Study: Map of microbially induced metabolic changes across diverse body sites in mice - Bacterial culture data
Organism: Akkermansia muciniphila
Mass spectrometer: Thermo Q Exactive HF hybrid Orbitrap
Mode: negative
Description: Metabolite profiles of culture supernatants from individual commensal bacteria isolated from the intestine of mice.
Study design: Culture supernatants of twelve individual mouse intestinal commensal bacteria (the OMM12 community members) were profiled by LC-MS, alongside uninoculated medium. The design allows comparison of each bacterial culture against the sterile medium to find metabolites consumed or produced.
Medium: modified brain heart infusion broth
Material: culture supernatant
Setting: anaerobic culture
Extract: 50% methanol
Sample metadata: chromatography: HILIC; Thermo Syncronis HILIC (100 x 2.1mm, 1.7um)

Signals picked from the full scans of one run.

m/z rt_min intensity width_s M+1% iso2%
297.141 5.80 2.0e5 4 12 -
314.170 5.80 1.5e5 4 16 -
459.316 5.80 1.4e5 3 19 -
342.165 5.82 1.7e5 4 16 -
291.097 5.83 6.0e5 4 15 -
356.181 5.83 1.8e5 5 15 -
416.129 5.84 3.0e5 6 15 -
150.041 5.85 5.5e5 4 4 -
370.160 5.85 4.1e5 4 15 -
328.150 5.88 8.5e5 5 13 1
241.093 5.89 1.4e5 6 10 -
232.938 5.92 2.5e5 32 5 -
134.864 5.94 2.0e5 36 - -
612.286 5.95 1.6e5 4 29 -
249.134 5.96 6.7e5 5 13 -
441.197 6.00 2.3e5 4 17 -
326.207 6.01 2.1e5 9 17 -
443.176 6.02 1.7e5 6 18 -
425.275 6.04 1.8e5 4 23 -
277.154 6.05 1.8e5 7 15 -
146.938 6.06 1.0e6 27 2 1
453.197 6.07 1.6e6 4 21 1
475.179 6.07 2.0e5 5 20 -
227.139 6.10 1.2e6 5 11 1
356.144 6.11 2.5e5 4 16 -
102.948 6.11 2.0e5 28 - -
190.927 6.17 1.6e6 46 - -
168.066 6.17 7.6e5 16 8 -
215.139 6.18 5.3e5 4 9 -
306.155 6.18 1.4e5 4 12 -
282.083 6.21 4.2e5 5 10 -
185.045 6.21 3.3e5 7 7 -
185.056 6.21 2.3e5 5 6 -
261.126 6.22 2.5e5 4 11 5
328.150 6.22 2.2e5 4 14 -
157.871 6.25 2.9e5 20 - -
258.914 6.27 3.2e5 32 4 7
157.011 6.28 1.3e5 32 - -
112.963 6.30 1.6e5 3 - -
247.808 6.31 5.1e5 27 - -
178.879 6.33 8.7e5 32 2 46
249.807 6.33 2.2e5 26 - -
113.007 6.33 1.3e5 4 - -
326.901 6.34 3.5e5 28 6 -
113.007 6.35 2.0e5 6 - -
112.963 6.36 2.0e5 4 - -
233.103 6.38 1.6e6 5 11 1
394.888 6.38 5.3e5 23 - -
354.007 6.38 2.3e5 7 13 44
112.963 6.38 2.2e5 3 - -
248.959 6.39 7.0e6 21 4 2
316.946 6.39 5.0e6 17 5 2
384.933 6.39 2.7e6 12 6 2
452.920 6.39 1.8e6 11 7 3
520.907 6.39 1.1e6 10 9 3
468.894 6.39 9.1e5 19 7 -
113.988 6.39 7.0e5 23 - -
656.882 6.39 2.9e5 8 10 5
114.989 6.39 2.8e5 24 - -
489.269 6.39 1.6e5 6 27 -
462.876 6.39 1.4e5 23 - -
724.869 6.39 1.4e5 8 13 -
588.895 6.40 6.9e5 9 11 4
672.856 6.40 2.3e5 12 12 7
180.972 6.41 4.1e6 22 3 -
552.855 6.41 1.8e5 21 - -
112.985 6.42 3.3e7 24 0 -
332.920 6.42 1.2e6 22 6 2
400.907 6.42 9.3e5 21 7 8
536.881 6.42 6.7e5 16 - -
604.869 6.42 4.6e5 15 11 6
620.842 6.43 1.4e5 19 12 13
112.963 6.45 2.2e5 6 - -
91.003 6.48 5.1e5 108 - -
113.007 6.51 1.4e5 3 - -
229.082 6.52 3.3e5 5 9 -
112.963 6.52 1.6e5 4 - -
264.933 6.53 1.0e6 23 4 2
113.007 6.53 1.8e5 2 - -
297.069 6.53 1.4e5 5 9 -
196.946 6.54 2.5e5 25 - -
484.868 6.54 2.3e5 20 - -
416.881 6.54 1.9e5 19 9 14
348.894 6.54 1.9e5 21 - -
398.090 6.54 1.6e5 31 6 7
128.959 6.56 1.4e6 32 - -
225.060 6.56 3.1e5 7 7 2
113.007 6.58 1.7e5 4 - -
213.123 6.59 1.7e5 4 11 -
113.007 6.59 1.3e5 5 - -
112.963 6.61 1.6e5 6 - -
157.870 6.62 1.9e5 13 - -
155.873 6.63 7.4e5 13 - -
157.871 6.63 3.0e5 13 - -
238.930 6.64 5.5e5 2 - -
57.975 6.64 4.4e5 2 - -
134.865 6.64 3.2e5 7 - -
306.917 6.64 2.9e5 2 - -
296.889 6.64 2.8e5 2 - -
180.899 6.64 2.4e5 20 - -
298.886 6.64 1.8e5 2 - -
240.927 6.64 1.5e5 2 - -
118.930 6.65 2.4e5 17 - -
172.867 6.65 1.7e5 16 - -
205.839 6.66 2.2e5 7 - -
207.836 6.66 2.0e5 6 - -
261.123 6.66 1.4e5 5 18 -
197.807 6.67 5.2e6 6 2 48
195.810 6.67 4.2e6 6 2 -
268.799 6.67 1.6e6 10 - -
266.802 6.67 9.9e5 10 - -
270.797 6.67 9.9e5 10 - -
210.841 6.67 8.8e5 10 - -
284.773 6.67 7.8e5 9 - -
201.801 6.67 5.1e5 5 - -
282.776 6.67 4.6e5 9 - -
212.838 6.67 4.3e5 10 - -
326.758 6.67 4.0e5 9 - -
328.755 6.67 3.3e5 9 - -
342.732 6.67 2.6e5 8 - -
193.814 6.67 2.4e5 5 - -
344.729 6.67 2.3e5 7 - -
215.032 6.67 2.3e5 14 7 -
324.761 6.67 2.2e5 9 - -
224.818 6.67 1.9e5 8 - -
384.716 6.67 1.7e5 9 - -
400.690 6.67 1.5e5 8 - -
300.747 6.67 1.4e5 8 - -
92.928 6.68 1.8e7 11 - -
94.925 6.68 1.2e7 11 - -
96.922 6.68 2.0e6 12 - -
152.883 6.68 1.6e6 10 - -
150.886 6.68 1.6e6 10 - -
110.898 6.68 8.3e5 10 - -
208.844 6.68 7.0e5 10 - -
154.880 6.68 5.3e5 10 - -
166.860 6.68 2.8e5 8 - -
168.857 6.68 2.7e5 7 - -
226.815 6.68 2.5e5 9 - -
402.687 6.68 1.6e5 8 - -
340.735 6.68 1.5e5 7 - -
330.752 6.68 1.5e5 9 - -
160.841 6.71 1.7e7 8 - -
162.838 6.71 1.6e7 9 2 31
108.901 6.71 1.2e6 10 - -
158.846 6.71 1.1e6 8 - -
132.867 6.71 7.3e5 9 - -
166.832 6.71 4.9e5 8 2 3
134.864 6.71 4.6e5 7 - -
286.770 6.71 4.5e5 8 - -
161.842 6.71 3.6e5 8 - -
272.794 6.71 3.0e5 10 - -
320.074 6.71 2.7e5 14 6 -
136.862 6.71 1.9e5 7 - -
386.713 6.71 1.6e5 9 - -
164.071 6.76 1.3e6 7 10 -
232.058 6.76 2.3e5 6 10 -
229.118 6.76 1.6e5 4 10 -
269.080 6.77 5.9e5 4 10 29
233.103 6.77 5.1e5 6 10 -
201.123 6.80 4.9e5 5 7 -
102.956 6.81 4.8e6 19 - -
257.077 6.81 8.1e5 4 10 3
218.873 6.81 2.1e5 15 - -
276.831 6.81 1.8e5 15 - -
278.828 6.82 2.5e5 15 - -
220.870 6.82 2.1e5 15 - -
286.860 6.82 2.0e5 9 - -
160.915 6.82 1.8e5 12 - -
104.953 6.83 1.6e6 19 1 -
288.857 6.83 2.0e5 8 - -
126.880 6.83 1.5e5 11 - -
130.087 6.84 2.2e6 11 6 -
170.870 6.84 2.6e5 16 - -
255.959 6.84 1.4e5 3 - -
383.228 6.85 6.9e5 5 18 -
228.902 6.85 2.9e5 10 - -
230.899 6.85 2.0e5 10 - -
198.074 6.86 5.4e5 10 7 -
225.060 6.86 1.3e5 10 - -
296.889 6.88 2.9e5 8 3 63
168.066 6.90 3.8e5 23 7 -
170.943 6.90 3.6e5 12 - -
238.930 6.91 6.8e5 10 3 32
306.918 6.91 5.0e5 8 4 33
528.280 6.91 4.2e5 8 27 4
322.891 6.91 1.4e5 8 - -
374.905 6.92 2.0e5 8 7 30
114.989 6.92 1.3e5 7 - -
276.016 6.94 1.4e5 10 6 -
112.985 6.97 1.9e7 28 2 1
248.959 6.97 2.3e6 17 4 2
180.972 6.97 1.7e6 19 3 1
316.946 6.97 1.3e6 13 5 2
384.933 6.97 5.4e5 12 7 2
201.123 6.97 4.7e5 36 9 -
264.933 6.97 3.9e5 18 4 6
332.920 6.97 3.9e5 14 5 6
452.921 6.97 2.9e5 11 7 3
400.907 6.97 2.2e5 13 8 -
